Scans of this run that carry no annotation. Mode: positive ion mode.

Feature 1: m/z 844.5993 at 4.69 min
549.3687:34 547.3555:316 546.3509:999 544.3464:47 526.3015:33 489.2862:63 488.2807:151 487.2792:991 487.1878:48 486.2477:37 443.2564:35 341.3056:39 185.0743:31 184.0740:45 146.9840:88 105.1091:49 104.1070:299 86.0930:49

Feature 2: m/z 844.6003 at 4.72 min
548.3550:59 547.3563:298 547.2639:32 546.3518:999 489.2834:55 488.2808:254 487.2779:814 487.1817:31 485.2576:50 343.2211:35 341.3028:30 184.0713:75 164.9954:33 146.9867:119 105.1125:46 104.1071:415

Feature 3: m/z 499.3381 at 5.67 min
499.3384:999 497.3384:117 448.3308:50 307.2594:84 298.1520:45 218.1562:44 184.0747:664 184.0423:67 175.1512:42 171.1213:44 140.0680:47 129.1014:44 110.0579:51 109.0616:47 105.1092:83 104.1081:239 87.1045:54 86.0940:42

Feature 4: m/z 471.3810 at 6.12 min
471.3792:999 469.4412:46 469.3307:30 454.3768:48 369.3559:48 368.3488:102 340.3053:32 311.2970:54 294.3171:34 281.2778:34 241.1878:30 216.1492:30 205.2042:31 128.1011:36 112.0727:29 102.0903:31 95.0869:41 85.0606:31

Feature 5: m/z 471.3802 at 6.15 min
471.3779:999 468.4325:180 427.3157:86 412.3539:113 369.3612:176 368.3548:372 368.2808:97 328.3684:79 328.3231:79 312.3006:127 312.2761:139 311.2909:146 283.2451:111 234.1604:92 174.1330:88 174.0620:81 102.0917:95 81.0716:83

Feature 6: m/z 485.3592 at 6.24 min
485.3571:999 483.3431:431 482.4003:153 475.0411:66 470.3368:63 467.3489:144 416.2386:66 414.2247:177 383.1056:68 381.4198:66 208.1336:66 203.0697:256 202.0444:66 171.0772:66 161.1280:70 135.0839:90 101.0758:68 87.0985:81

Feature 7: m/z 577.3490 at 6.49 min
577.3490:999 575.3423:86 562.3261:44 536.2020:44 520.2569:61 449.3784:49 437.3523:56 360.1746:52 309.1486:52 296.2540:56 255.1465:53 197.0961:58 184.0456:89 176.9985:47 175.1066:53 172.1207:52 164.9204:135 141.0953:47

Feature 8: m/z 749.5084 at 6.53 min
747.1426:72 733.5150:95 732.4941:403 731.5028:396 714.4851:167 713.4975:303 512.3568:67 465.3217:65 449.2146:79 286.1324:113 285.1215:86 284.1620:69 228.2264:74 218.1537:67 191.0514:74 185.0775:85 184.0745:999 125.0022:106

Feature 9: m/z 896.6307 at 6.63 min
573.5244:262 572.5248:674 556.5214:151 555.5139:297 554.5137:999 537.5084:112 536.5038:229 518.4909:42 318.3008:65 314.2668:87 300.2901:217 283.2816:144 282.2807:441 272.2579:88 270.2802:43 265.2529:80 264.2684:186 165.0915:66

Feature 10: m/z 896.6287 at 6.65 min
574.5306:68 573.5233:244 572.5214:648 556.5182:81 555.5154:432 554.5141:999 537.5048:53 536.5022:189 318.2999:62 314.2660:88 300.2892:208 283.2823:103 282.2792:571 272.2561:76 270.2768:44 265.2508:54 264.2710:187 252.2734:64

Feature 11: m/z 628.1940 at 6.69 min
429.0890:135 373.0800:254 371.1017:290 359.0288:353 357.0675:310 356.0678:427 355.0685:999 303.0217:303 300.0649:232 299.0616:805 286.0138:215 285.0112:655 281.0489:152 227.0304:150 225.0445:438 224.0669:225 223.0643:715 167.0577:165

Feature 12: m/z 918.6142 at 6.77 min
918.6099:999 817.1125:49 679.3486:48 598.5599:37 467.0674:45 430.4212:45 183.1067:52

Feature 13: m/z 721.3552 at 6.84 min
721.3545:999 652.3814:74 651.3719:74 561.2641:123 540.4951:65 362.1765:55 327.2091:50 292.3026:53 271.1017:53 270.2172:50 216.1492:52 184.0731:442 177.1177:53 141.0763:55 123.1198:50 109.1033:52 108.0844:64 100.1151:68

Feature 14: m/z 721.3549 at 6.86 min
721.3565:999 652.3835:22 558.5075:31 461.2068:29 405.2636:20 397.1690:20 345.1532:26 300.3053:20 249.1794:20 199.1141:22 186.0800:32 186.0311:20 184.0734:163 180.1091:20 129.0608:20 119.0852:69 116.0518:22 111.0442:32

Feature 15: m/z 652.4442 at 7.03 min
637.3887:67 636.6056:71 632.6104:85 437.3080:107 436.3032:310 435.3010:975 432.3069:59 302.2993:59 284.2937:65 283.3221:62 264.2663:178 220.1608:58 219.1584:291 219.1163:85 218.1547:999 218.0594:55 184.0742:248 176.1014:59

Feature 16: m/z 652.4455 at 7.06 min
637.6339:104 636.6607:102 635.6577:86 633.6259:95 436.3042:239 435.2995:925 398.3820:93 284.2843:121 282.2736:132 266.2849:137 264.2736:276 219.1555:167 218.1538:999 184.0730:612 178.1236:97 126.9969:86 104.1121:81 95.0860:83

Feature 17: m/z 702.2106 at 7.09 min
429.0882:267 373.0816:191 371.1011:208 360.0287:175 359.0289:521 357.0668:217 356.0709:332 355.0694:999 341.0185:221 303.0214:136 299.0613:650 285.0103:490 281.0507:144 250.2580:136 225.0456:416 223.0645:653 184.0740:547 167.0556:184

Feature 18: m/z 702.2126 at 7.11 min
430.0875:193 429.0887:211 373.0847:249 371.1007:194 360.0277:195 359.0307:626 357.0687:261 356.0711:384 355.0684:999 341.0149:167 303.0189:230 299.0621:678 285.0118:465 281.0516:212 225.0441:434 223.0645:440 184.0746:697 167.0583:242

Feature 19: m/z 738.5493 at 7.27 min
738.5459:999 734.6810:45 583.4113:48 579.5505:52 572.5820:45 563.3768:45 555.5164:96 463.2535:48 433.7409:44 301.3090:61 293.2592:45 282.2799:67 184.0749:82 177.1147:52 166.0924:48 115.1142:44 99.0777:62 97.1035:62

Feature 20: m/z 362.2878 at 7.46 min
360.3668:223 328.2950:51 269.3009:109 268.2986:215 268.2615:53 153.0840:61 109.0451:67 107.0694:63 106.0651:999 91.0530:67

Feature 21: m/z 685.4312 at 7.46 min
685.4295:999 665.4579:96 554.3128:78 520.3203:86 512.3159:91 497.3720:83 496.2694:107 469.2817:83 447.2693:86 331.2052:83 282.2773:101 240.2671:94 197.1122:83 191.1284:88 170.1070:86 157.1180:96 138.0580:86 82.0626:99

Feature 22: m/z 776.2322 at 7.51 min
429.0869:251 373.0807:349 372.1064:234 371.1002:573 360.0316:221 359.0290:448 357.0740:175 356.0724:472 355.0714:999 300.0652:249 299.0622:711 297.0841:205 286.0084:160 285.0089:244 225.0434:399 224.0600:180 223.0657:426 167.0593:276

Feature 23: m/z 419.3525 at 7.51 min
417.1337:66 334.2238:72 209.0907:72 185.0764:62 154.0835:72 154.0567:175 153.0554:999 141.0503:45 125.0591:116 111.0422:64 99.0411:54 96.0701:80

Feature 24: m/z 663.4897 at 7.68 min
663.4915:999 622.0196:112 595.5118:185 594.5055:811 594.4215:99 576.4553:125 558.4283:94 422.2785:107 421.2648:125 403.2504:102 281.0266:86 264.2706:136 222.1539:91 179.1000:86 147.1213:83 135.0930:94 128.0341:104 125.0562:94

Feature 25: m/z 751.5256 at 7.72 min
598.4378:103 597.4318:302 596.4321:264 595.4587:136 594.4527:297 594.3986:90 550.4376:86 478.3323:86 430.3867:82 416.3961:140 415.3893:237 414.3859:716 330.1360:163 190.1308:163 189.1276:245 150.1035:168 149.0973:999 136.0879:96

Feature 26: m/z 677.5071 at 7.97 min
677.5043:197 608.4830:30 590.4712:39 436.2840:42 348.2585:51 185.0754:80 184.0743:999 184.0286:44 128.0391:30

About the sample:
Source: Mus musculus
Instrument: impact
Material: feces
Genotype: ApoE knockout
Project: ApoE-Knockout Mice Hypoxia Antibiotics
